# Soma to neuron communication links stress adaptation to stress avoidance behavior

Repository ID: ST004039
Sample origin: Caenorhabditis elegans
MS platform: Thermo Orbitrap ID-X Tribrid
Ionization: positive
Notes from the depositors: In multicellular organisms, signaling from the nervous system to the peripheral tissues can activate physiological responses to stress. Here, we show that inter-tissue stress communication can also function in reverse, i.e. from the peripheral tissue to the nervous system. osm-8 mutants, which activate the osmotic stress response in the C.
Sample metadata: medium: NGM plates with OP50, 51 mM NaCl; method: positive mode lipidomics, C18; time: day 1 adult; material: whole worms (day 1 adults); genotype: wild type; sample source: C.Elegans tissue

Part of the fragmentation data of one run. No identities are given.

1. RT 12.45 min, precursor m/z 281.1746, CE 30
{"x": [104.9917, 94.1190, 51.0429, 215.1429, 57.9933],
 "h": [100.0, 96.4, 91.7, 91.1, 84.4]}

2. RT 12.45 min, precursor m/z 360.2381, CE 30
{"x": [177.0095, 229.8908, 263.1324, 349.0865, 71.9613],
 "h": [100.0, 90.3, 81.3, 80.5, 77.1]}

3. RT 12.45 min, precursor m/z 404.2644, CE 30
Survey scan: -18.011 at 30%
{"x": [51.8278, 88.1121, 57.6683, 65.7133, 122.1738],
 "h": [100.0, 91.7, 75.4, 71.1, 70.2]}

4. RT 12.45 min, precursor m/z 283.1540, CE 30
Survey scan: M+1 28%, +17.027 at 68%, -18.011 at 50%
{"x": [110.4459, 138.2048, 106.7372, 53.1502],
 "h": [100.0, 85.7, 81.4, 78.1]}

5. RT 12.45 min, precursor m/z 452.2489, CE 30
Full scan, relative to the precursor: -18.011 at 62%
{"x": [239.1471, 133.0853, 72.8409, 74.1827, 202.9241, 141.7761],
 "h": [100.0, 71.7, 61.1, 57.3, 56.6, 56.5]}

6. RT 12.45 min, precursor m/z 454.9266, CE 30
{"x": [153.1650, 50.7016, 115.8208, 124.2039],
 "h": [100.0, 98.4, 89.4, 86.4]}

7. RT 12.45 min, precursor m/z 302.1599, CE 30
{"x": [232.3707, 165.8262, 91.8587, 51.2840],
 "h": [100.0, 95.1, 90.0, 84.0]}

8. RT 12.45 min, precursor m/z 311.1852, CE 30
{"x": [207.0250, 179.9866, 113.1477, 237.8987, 271.9186],
 "h": [100.0, 99.0, 93.8, 85.5, 85.0]}

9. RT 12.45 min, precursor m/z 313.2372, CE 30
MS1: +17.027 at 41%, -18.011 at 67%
{"x": [303.9462, 309.5585, 154.1143, 95.2784, 55.1395],
 "h": [100.0, 87.6, 82.2, 81.0, 73.7]}

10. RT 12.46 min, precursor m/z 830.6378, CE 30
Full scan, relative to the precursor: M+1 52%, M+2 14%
{"x": [184.0730, 772.5844],
 "h": [100.0, 8.1]}

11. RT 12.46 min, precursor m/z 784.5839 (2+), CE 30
{"x": [184.0731, 784.5815],
 "h": [100.0, 5.3]}

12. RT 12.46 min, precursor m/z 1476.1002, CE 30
{"x": [184.0732, 772.5913, 503.3692, 628.0336, 1102.3566, 276.1122, 1084.3533, 652.2260, 197.9016],
 "h": [100.0, 7.7, 6.2, 5.2, 5.1, 4.9, 4.8, 4.7, 4.6]}

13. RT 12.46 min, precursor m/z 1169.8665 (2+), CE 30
{"x": [184.0733, 794.5613, 735.4955, 772.5967, 611.5039, 795.5798, 504.3467, 773.5909, 736.4992, 589.5143, 490.3319, 185.0774, 1087.9187, 612.5118],
 "h": [100.0, 29.9, 18.0, 13.2, 13.1, 11.1, 10.8, 9.2, 6.6, 5.6, 5.5, 5.0, 5.0, 4.9]}

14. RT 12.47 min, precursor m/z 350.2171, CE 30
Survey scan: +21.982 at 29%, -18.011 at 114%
{"x": [126.9370, 159.9236, 93.0961, 179.5095, 87.3608],
 "h": [100.0, 93.8, 86.7, 83.8, 76.9]}

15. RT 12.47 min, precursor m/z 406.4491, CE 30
{"x": [58.6568, 266.4176, 102.1273, 92.2810, 53.5974],
 "h": [100.0, 90.3, 89.3, 87.6, 86.9]}

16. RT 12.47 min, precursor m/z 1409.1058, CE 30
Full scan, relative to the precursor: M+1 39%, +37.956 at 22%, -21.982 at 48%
{"x": [184.0742, 1216.8501, 1298.5417, 818.1640, 430.9027],
 "h": [100.0, 96.8, 93.0, 87.9, 78.3]}

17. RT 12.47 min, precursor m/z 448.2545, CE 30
{"x": [88.1124, 111.1058, 78.2047],
 "h": [100.0, 65.2, 57.6]}

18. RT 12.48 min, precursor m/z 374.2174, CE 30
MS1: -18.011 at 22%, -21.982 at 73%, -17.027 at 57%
{"x": [190.9324, 215.2037, 119.4875, 119.2710, 70.2308, 119.2990, 126.9784, 171.7692],
 "h": [100.0, 95.4, 92.0, 90.0, 86.6, 86.1, 84.5, 81.9]}

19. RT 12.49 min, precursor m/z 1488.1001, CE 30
{"x": [184.0731, 772.5871, 263.7623, 890.8083, 387.2239, 290.9649, 257.8989, 308.8053],
 "h": [100.0, 8.5, 5.4, 5.0, 4.7, 4.7, 4.7, 4.5]}

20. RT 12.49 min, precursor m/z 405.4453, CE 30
{"x": [97.1008, 111.1161, 52.0411, 83.0853, 230.2504, 91.9374, 213.1872, 99.9900],
 "h": [100.0, 61.0, 49.1, 47.1, 45.7, 43.7, 38.0, 37.7]}

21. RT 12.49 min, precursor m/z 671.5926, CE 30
{"x": [106.0007, 194.4716, 96.7612],
 "h": [100.0, 96.3, 95.8]}

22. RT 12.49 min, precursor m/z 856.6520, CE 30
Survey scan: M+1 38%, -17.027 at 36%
{"x": [184.0731, 257.9256, 319.9326, 847.5261],
 "h": [100.0, 7.2, 6.6, 6.5]}

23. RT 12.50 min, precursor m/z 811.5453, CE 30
{"x": [184.0732, 185.0766, 86.0963, 124.9997],
 "h": [100.0, 9.0, 3.4, 2.4]}

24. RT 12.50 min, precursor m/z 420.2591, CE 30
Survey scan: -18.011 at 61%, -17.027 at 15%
{"x": [56.8796, 91.8287, 176.2650, 190.3059, 137.7799],
 "h": [100.0, 99.6, 96.0, 91.7, 82.1]}

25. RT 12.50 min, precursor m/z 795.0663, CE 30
{"x": [146.9817, 611.5010, 735.4933, 589.5190, 86.0963, 612.5037, 736.4968, 590.5221, 184.0734, 467.2530, 95.0853, 121.1010, 109.1007, 653.5395],
 "h": [100.0, 53.8, 27.8, 24.5, 23.3, 20.6, 12.0, 9.4, 8.9, 3.3, 3.0, 2.4, 2.3, 2.2]}

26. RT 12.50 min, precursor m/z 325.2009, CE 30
{"x": [242.8606, 106.1761, 281.1813, 90.4029],
 "h": [100.0, 98.8, 95.1, 92.9]}

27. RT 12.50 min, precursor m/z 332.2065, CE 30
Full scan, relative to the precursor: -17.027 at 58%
{"x": [236.2330, 72.1568, 121.1013, 111.3461],
 "h": [100.0, 93.8, 83.5, 80.7]}

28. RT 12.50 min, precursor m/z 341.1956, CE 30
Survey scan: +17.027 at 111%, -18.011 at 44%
{"x": [98.9874, 64.0245, 96.0595, 60.0025, 216.1469, 212.1234, 69.0189, 70.0931, 67.9095, 87.8815, 78.9579, 240.1780, 294.1421, 257.0760],
 "h": [100.0, 95.4, 94.1, 93.0, 91.3, 90.9, 90.0, 88.4, 88.3, 88.1, 88.0, 83.9, 82.4, 80.5]}

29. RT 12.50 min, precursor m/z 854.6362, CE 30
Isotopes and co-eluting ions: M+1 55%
{"x": [627.5335, 170.0581, 307.7383],
 "h": [100.0, 13.8, 8.4]}

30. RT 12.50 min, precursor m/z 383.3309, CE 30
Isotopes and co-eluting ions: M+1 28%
{"x": [383.3288, 86.0068, 149.9991, 111.9421, 91.0061],
 "h": [100.0, 30.7, 27.1, 27.0, 26.0]}

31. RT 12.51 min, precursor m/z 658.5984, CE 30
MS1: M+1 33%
{"x": [89.0594, 133.0857, 248.7608, 338.2798],
 "h": [100.0, 60.6, 34.6, 34.0]}

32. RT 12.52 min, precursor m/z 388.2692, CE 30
{"x": [88.1119, 52.2009, 51.9168, 62.2985, 223.0285, 53.6326],
 "h": [100.0, 37.0, 34.7, 33.9, 33.5, 33.0]}

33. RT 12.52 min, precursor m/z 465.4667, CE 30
{"x": [233.6600, 200.5483, 66.2746, 186.3389],
 "h": [100.0, 95.1, 88.6, 79.2]}

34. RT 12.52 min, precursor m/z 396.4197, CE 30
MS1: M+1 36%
{"x": [396.4194, 228.3039, 120.7164, 196.5288, 286.6655, 66.4929, 68.6884],
 "h": [100.0, 8.2, 7.6, 7.0, 6.5, 6.4, 6.2]}

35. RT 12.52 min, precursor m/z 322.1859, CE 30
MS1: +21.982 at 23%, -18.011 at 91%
{"x": [52.6777, 167.7576, 58.6610, 273.1317],
 "h": [100.0, 76.5, 76.0, 76.0]}

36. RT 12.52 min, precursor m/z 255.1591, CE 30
{"x": [111.0440, 78.0316, 108.2448, 156.1607, 141.7968],
 "h": [100.0, 66.2, 65.4, 64.5, 62.3]}

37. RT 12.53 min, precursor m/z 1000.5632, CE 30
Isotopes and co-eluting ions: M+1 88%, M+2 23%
{"x": [119.0854, 427.2509, 647.1946, 569.3381, 355.0667, 288.3271, 315.7040, 224.9568],
 "h": [100.0, 21.8, 21.5, 19.9, 17.5, 16.7, 16.3, 16.2]}

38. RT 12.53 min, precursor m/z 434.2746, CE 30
{"x": [172.4436, 77.0619, 88.1127],
 "h": [100.0, 86.0, 83.9]}

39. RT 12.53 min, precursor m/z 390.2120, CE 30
{"x": [149.0228, 167.0339, 95.6741, 68.1224, 54.7014],
 "h": [100.0, 14.1, 13.2, 13.1, 13.0]}

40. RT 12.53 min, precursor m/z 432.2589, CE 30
{"x": [88.1120, 282.9826, 342.3589],
 "h": [100.0, 50.1, 49.3]}

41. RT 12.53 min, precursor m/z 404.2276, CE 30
{"x": [88.1117, 50.9541, 68.9508, 85.1127],
 "h": [100.0, 81.6, 75.4, 67.4]}

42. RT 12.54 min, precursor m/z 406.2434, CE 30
{"x": [61.4682, 130.8982, 99.0440, 61.3394],
 "h": [100.0, 92.6, 88.0, 82.0]}

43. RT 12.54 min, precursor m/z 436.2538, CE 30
{"x": [149.0235, 167.0338, 256.0136, 201.8536, 82.9218],
 "h": [100.0, 73.2, 52.2, 43.8, 42.6]}

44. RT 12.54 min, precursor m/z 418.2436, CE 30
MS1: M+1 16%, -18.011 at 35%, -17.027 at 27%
{"x": [50.4403, 68.2512, 98.5077, 232.1305, 146.3313],
 "h": [100.0, 99.7, 93.1, 91.8, 77.5]}

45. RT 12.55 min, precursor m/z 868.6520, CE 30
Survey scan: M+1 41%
{"x": [184.0732, 102.1273, 195.0771, 101.7128],
 "h": [100.0, 14.1, 8.8, 7.9]}

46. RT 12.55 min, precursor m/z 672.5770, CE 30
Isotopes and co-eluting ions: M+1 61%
{"x": [622.1591, 626.0139, 294.0155, 72.0956],
 "h": [100.0, 96.8, 96.2, 95.4]}

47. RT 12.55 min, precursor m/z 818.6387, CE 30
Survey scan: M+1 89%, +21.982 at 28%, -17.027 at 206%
{"x": [184.0737, 452.2170, 101.1146, 89.9048],
 "h": [100.0, 18.3, 16.4, 15.2]}

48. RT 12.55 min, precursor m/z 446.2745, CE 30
{"x": [355.7014, 390.1972, 88.1124, 71.9027],
 "h": [100.0, 97.9, 97.8, 76.6]}

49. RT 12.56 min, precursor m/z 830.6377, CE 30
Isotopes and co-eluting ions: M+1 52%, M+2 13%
{"x": [184.0731, 772.5850],
 "h": [100.0, 6.7]}

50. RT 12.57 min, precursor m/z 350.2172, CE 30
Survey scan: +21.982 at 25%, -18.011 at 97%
{"x": [321.0879, 183.2139, 266.8560, 211.1759],
 "h": [100.0, 92.9, 84.7, 83.9]}

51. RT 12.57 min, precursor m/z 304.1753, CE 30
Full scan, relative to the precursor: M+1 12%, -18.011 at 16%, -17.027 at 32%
{"x": [55.9884, 117.8438, 229.7866, 106.8532, 296.1624, 68.0442, 83.0674, 163.9814, 76.0097, 60.9106, 236.0615, 94.1270, 153.8749, 280.1705],
 "h": [100.0, 98.3, 96.3, 94.1, 91.1, 90.9, 90.5, 90.2, 89.6, 87.5, 87.4, 86.2, 86.1, 84.3]}

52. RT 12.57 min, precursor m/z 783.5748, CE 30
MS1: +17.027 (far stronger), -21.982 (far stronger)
{"x": [184.0731, 86.0962, 146.9813, 124.9998],
 "h": [100.0, 4.1, 2.4, 2.1]}

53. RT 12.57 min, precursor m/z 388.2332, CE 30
{"x": [88.1121, 249.1858, 61.6506],
 "h": [100.0, 44.3, 43.2]}

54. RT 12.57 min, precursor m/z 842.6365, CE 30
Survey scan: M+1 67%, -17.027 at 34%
{"x": [184.0730, 565.4959, 111.0595, 141.9184],
 "h": [100.0, 8.7, 8.5, 6.3]}

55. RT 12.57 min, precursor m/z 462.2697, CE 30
{"x": [97.1008, 71.0855, 57.0699, 118.6763],
 "h": [100.0, 91.4, 81.9, 56.1]}

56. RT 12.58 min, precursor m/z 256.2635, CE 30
{"x": [256.2637, 91.1423, 66.2838, 82.8559, 57.5132, 61.6465, 118.0951, 56.3332, 58.5490],
 "h": [100.0, 24.8, 24.5, 23.7, 22.2, 22.0, 21.3, 19.3, 18.7]}

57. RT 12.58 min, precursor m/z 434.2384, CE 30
{"x": [238.8224, 120.7694, 325.9494, 175.7757, 155.2894, 52.7779],
 "h": [100.0, 91.1, 89.2, 86.1, 83.9, 73.1]}

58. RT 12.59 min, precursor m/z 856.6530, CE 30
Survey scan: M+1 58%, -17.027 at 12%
{"x": [184.0732, 798.6087, 699.2033, 589.2120, 802.7412, 426.6626, 388.9778],
 "h": [100.0, 9.1, 3.8, 3.7, 3.7, 3.5, 3.5]}

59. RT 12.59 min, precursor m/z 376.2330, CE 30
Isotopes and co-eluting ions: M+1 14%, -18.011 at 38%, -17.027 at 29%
{"x": [123.0799, 71.5138, 279.2393, 63.5524, 57.0816, 201.6901],
 "h": [100.0, 89.0, 84.2, 82.1, 78.3, 78.2]}

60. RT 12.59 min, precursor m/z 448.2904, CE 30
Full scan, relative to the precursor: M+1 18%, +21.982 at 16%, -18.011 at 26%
{"x": [88.1120, 190.9384, 214.2008, 128.1683],
 "h": [100.0, 72.6, 70.2, 55.4]}

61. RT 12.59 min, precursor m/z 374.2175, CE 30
{"x": [150.8781, 365.0910, 56.9956, 95.0856, 97.9409],
 "h": [100.0, 97.8, 86.5, 79.1, 75.2]}

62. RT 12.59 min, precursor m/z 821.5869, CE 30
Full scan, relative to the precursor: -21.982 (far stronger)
{"x": [184.0731, 146.9817, 638.5245, 86.0961],
 "h": [100.0, 6.4, 4.4, 3.7]}

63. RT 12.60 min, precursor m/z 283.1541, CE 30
{"x": [217.4383, 219.9734, 93.0562],
 "h": [100.0, 86.9, 85.2]}

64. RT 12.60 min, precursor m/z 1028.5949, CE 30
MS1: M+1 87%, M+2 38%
{"x": [119.0851, 919.1491, 427.2527, 446.7153],
 "h": [100.0, 20.8, 17.9, 17.9]}

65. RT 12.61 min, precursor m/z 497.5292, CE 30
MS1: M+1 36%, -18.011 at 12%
{"x": [97.1009, 168.5062, 81.3196, 281.5670, 59.0601, 108.0167, 293.4363],
 "h": [100.0, 60.9, 59.2, 53.2, 49.1, 48.4, 46.8]}

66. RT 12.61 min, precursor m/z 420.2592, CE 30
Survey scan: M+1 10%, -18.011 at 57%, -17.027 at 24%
{"x": [129.0944, 71.6929, 183.4112, 89.6055, 50.4692, 92.9820],
 "h": [100.0, 96.6, 90.3, 89.3, 83.5, 78.5]}

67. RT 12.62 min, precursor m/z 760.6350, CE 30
{"x": [184.0733, 86.0962],
 "h": [100.0, 2.6]}

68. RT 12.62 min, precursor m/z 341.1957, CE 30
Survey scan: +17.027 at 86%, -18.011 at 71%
{"x": [276.4302, 273.6590, 132.3430, 51.5461, 52.9028, 280.5156],
 "h": [100.0, 85.0, 84.8, 83.9, 82.5, 81.3]}

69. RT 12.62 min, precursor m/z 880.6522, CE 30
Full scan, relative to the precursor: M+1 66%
{"x": [184.0732, 822.6014, 371.3173, 323.1042, 315.8130],
 "h": [100.0, 8.5, 4.8, 3.6, 3.5]}

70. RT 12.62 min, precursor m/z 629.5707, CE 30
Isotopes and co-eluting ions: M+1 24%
{"x": [149.2245, 112.4812, 520.2596, 128.5134, 89.0596, 254.2635, 123.6046, 100.2654, 101.7226],
 "h": [100.0, 90.5, 87.1, 87.0, 81.5, 80.2, 76.0, 72.9, 72.5]}

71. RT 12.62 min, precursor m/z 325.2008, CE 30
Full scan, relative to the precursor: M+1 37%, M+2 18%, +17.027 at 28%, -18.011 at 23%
{"x": [88.4761, 125.7327, 76.8368, 76.0453, 58.9584, 200.9496],
 "h": [100.0, 99.2, 99.1, 97.4, 92.9, 86.2]}

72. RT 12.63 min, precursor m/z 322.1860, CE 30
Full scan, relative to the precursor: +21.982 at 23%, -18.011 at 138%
{"x": [88.0396, 233.0419, 110.9060, 62.9930],
 "h": [100.0, 95.7, 87.4, 86.1]}

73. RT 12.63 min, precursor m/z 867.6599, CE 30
{"x": [102.1277, 184.0747, 625.5206, 848.8680, 172.1827],
 "h": [100.0, 62.9, 56.2, 28.0, 20.6]}

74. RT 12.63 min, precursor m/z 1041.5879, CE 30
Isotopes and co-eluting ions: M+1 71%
{"x": [451.7374, 361.4067, 126.2343, 569.0208],
 "h": [100.0, 94.3, 90.4, 90.1]}

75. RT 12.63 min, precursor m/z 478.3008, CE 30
{"x": [88.1120, 298.0101, 403.0672, 59.0605, 305.7313],
 "h": [100.0, 36.7, 35.1, 34.7, 33.1]}

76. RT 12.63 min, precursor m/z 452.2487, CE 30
{"x": [89.0596, 217.9322, 130.5107, 100.1910, 109.5104, 88.2976, 71.4280],
 "h": [100.0, 88.6, 73.1, 69.1, 68.7, 68.5, 66.9]}

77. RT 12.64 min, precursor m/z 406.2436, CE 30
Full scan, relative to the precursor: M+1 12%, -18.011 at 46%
{"x": [265.9327, 215.1622, 57.0463, 125.8687, 115.0774, 78.0829],
 "h": [100.0, 99.2, 92.3, 90.3, 89.6, 84.2]}

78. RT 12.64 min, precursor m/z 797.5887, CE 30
{"x": [184.0731, 86.0961],
 "h": [100.0, 2.6]}

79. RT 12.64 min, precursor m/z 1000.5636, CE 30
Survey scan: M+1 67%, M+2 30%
{"x": [119.0855, 427.2504, 470.6773, 417.3272, 552.3892],
 "h": [100.0, 23.3, 16.9, 15.3, 15.1]}

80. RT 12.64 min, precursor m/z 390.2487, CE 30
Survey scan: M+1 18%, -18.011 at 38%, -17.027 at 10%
{"x": [149.0233, 167.0337, 71.0853, 243.7705, 269.9152, 313.6961, 132.8400],
 "h": [100.0, 18.7, 17.1, 13.1, 12.8, 11.8, 10.1]}

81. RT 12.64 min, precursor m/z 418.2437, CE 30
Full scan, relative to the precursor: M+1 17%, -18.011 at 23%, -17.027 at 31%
{"x": [398.0150, 90.0735, 240.0308, 159.9721],
 "h": [100.0, 83.3, 81.1, 75.3]}

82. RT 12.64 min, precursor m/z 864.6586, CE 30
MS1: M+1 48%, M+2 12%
{"x": [184.0728, 169.8522, 473.1104, 132.7460, 187.5787, 96.8279],
 "h": [100.0, 13.3, 11.4, 10.2, 9.7, 8.9]}

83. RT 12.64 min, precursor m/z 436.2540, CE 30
{"x": [149.0234, 52.9054, 50.1183, 101.4752, 112.6691, 56.2116, 135.1597],
 "h": [100.0, 26.3, 26.2, 23.8, 22.1, 21.8, 21.8]}

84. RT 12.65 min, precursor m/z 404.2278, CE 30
{"x": [167.8210, 109.7210, 53.6340, 207.2882],
 "h": [100.0, 82.4, 81.3, 78.3]}

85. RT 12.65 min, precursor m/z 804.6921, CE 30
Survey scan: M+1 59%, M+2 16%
{"x": [341.1786, 184.0736, 428.8893, 693.5115, 761.4467, 164.0085, 492.8725],
 "h": [100.0, 92.6, 38.3, 36.3, 35.5, 30.6, 29.1]}

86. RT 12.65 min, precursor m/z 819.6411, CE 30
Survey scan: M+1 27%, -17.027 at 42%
{"x": [184.0730, 146.9819, 637.5189, 86.0961, 615.5236, 185.0771, 164.0357],
 "h": [100.0, 24.2, 21.6, 9.4, 9.0, 8.8, 7.0]}

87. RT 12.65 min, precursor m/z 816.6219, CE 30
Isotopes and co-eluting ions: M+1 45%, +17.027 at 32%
{"x": [589.5168, 184.0733, 101.8789, 650.9456],
 "h": [100.0, 22.8, 22.4, 22.2]}

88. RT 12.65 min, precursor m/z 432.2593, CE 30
{"x": [88.1120, 372.6672, 129.5212, 98.9539],
 "h": [100.0, 67.8, 55.9, 54.2]}

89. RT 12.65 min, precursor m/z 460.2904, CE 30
{"x": [159.0650, 102.1279, 395.3918, 202.0387, 438.4830, 140.9330],
 "h": [100.0, 51.4, 46.9, 46.4, 46.1, 45.4]}

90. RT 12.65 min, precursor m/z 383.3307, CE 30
{"x": [383.3297, 209.1515, 76.8190, 347.5704, 149.1327, 149.7956, 146.2658],
 "h": [100.0, 32.2, 31.7, 29.8, 27.8, 27.4, 25.1]}

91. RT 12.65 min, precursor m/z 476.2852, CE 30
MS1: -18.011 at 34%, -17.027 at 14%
{"x": [188.7860, 94.0249, 88.1123, 119.1280, 109.1015],
 "h": [100.0, 95.7, 95.2, 93.6, 92.5]}
